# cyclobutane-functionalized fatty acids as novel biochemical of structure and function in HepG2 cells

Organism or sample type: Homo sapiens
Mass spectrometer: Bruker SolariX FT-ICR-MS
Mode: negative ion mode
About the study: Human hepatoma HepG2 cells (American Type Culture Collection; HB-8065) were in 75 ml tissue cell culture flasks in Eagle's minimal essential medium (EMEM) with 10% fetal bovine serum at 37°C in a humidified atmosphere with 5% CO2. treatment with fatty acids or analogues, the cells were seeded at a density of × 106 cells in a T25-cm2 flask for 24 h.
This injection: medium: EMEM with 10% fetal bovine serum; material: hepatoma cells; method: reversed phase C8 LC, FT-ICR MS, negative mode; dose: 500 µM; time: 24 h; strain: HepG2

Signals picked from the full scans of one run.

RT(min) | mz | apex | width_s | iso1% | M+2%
26.59 | 1524.029 | 1.6e5 | 8 | - | -
26.59 | 794.540 | 1.5e5 | 11 | - | -
26.59 | 1532.016 | 1.5e5 | 11 | - | -
26.59 | 691.496 | 1.4e5 | 15 | - | -
26.60 | 1486.010 | 9.5e5 | 13 | 84 | 40
26.60 | 754.521 | 7.0e5 | 15 | 43 | 15
26.60 | 667.538 | 3.9e5 | 11 | 50 | -
26.60 | 743.499 | 3.4e5 | 15 | - | -
26.60 | 1533.022 | 2.3e5 | 8 | - | -
26.60 | 805.514 | 1.9e5 | 15 | - | -
26.62 | 693.552 | 1.4e5 | 12 | - | -
26.63 | 870.643 | 8.9e5 | 9 | 58 | -
26.63 | 1512.020 | 1.7e5 | 32 | - | -
26.65 | 1489.020 | 2.2e5 | 10 | - | -
26.66 | 780.373 | 1.5e6 | 9 | 42 | 10
26.68 | 844.629 | 4.8e5 | 9 | 53 | -
26.68 | 1021.714 | 2.4e5 | 26 | - | -
26.68 | 1513.031 | 1.6e5 | 18 | - | -
26.68 | 965.763 | 1.4e5 | 25 | - | -
26.69 | 1016.691 | 3.2e5 | 9 | 58 | -
26.71 | 748.551 | 6.8e5 | 101 | - | -
26.71 | 832.585 | 1.4e5 | 69 | - | -
26.72 | 1474.015 | 1.4e5 | 9 | - | -
26.74 | 990.678 | 7.2e5 | 7 | 60 | 22
26.74 | 997.716 | 6.5e5 | 26 | 60 | 27
26.74 | 961.741 | 3.9e5 | 22 | 70 | -
26.74 | 1041.739 | 2.2e5 | 19 | 71 | 52
26.74 | 750.512 | 2.2e5 | 10 | - | -
26.74 | 827.083 | 1.5e5 | 34 | - | -
26.74 | 985.740 | 1.4e5 | 14 | - | -
26.75 | 986.743 | 1.6e5 | 6 | - | -
26.78 | 1174.247 | 4.2e5 | 5 | 70 | 51
26.78 | 1007.780 | 4.1e5 | 12 | 69 | 46
26.78 | 1173.246 | 2.9e5 | 5 | - | -
26.78 | 959.725 | 1.6e5 | 12 | - | -
26.78 | 1031.779 | 1.3e5 | 16 | - | -
26.80 | 963.757 | 4.3e5 | 29 | 74 | -
26.80 | 1059.704 | 3.8e5 | 18 | 74 | 73
26.80 | 750.526 | 3.0e5 | 17 | - | -
26.80 | 637.576 | 2.4e5 | 9 | - | -
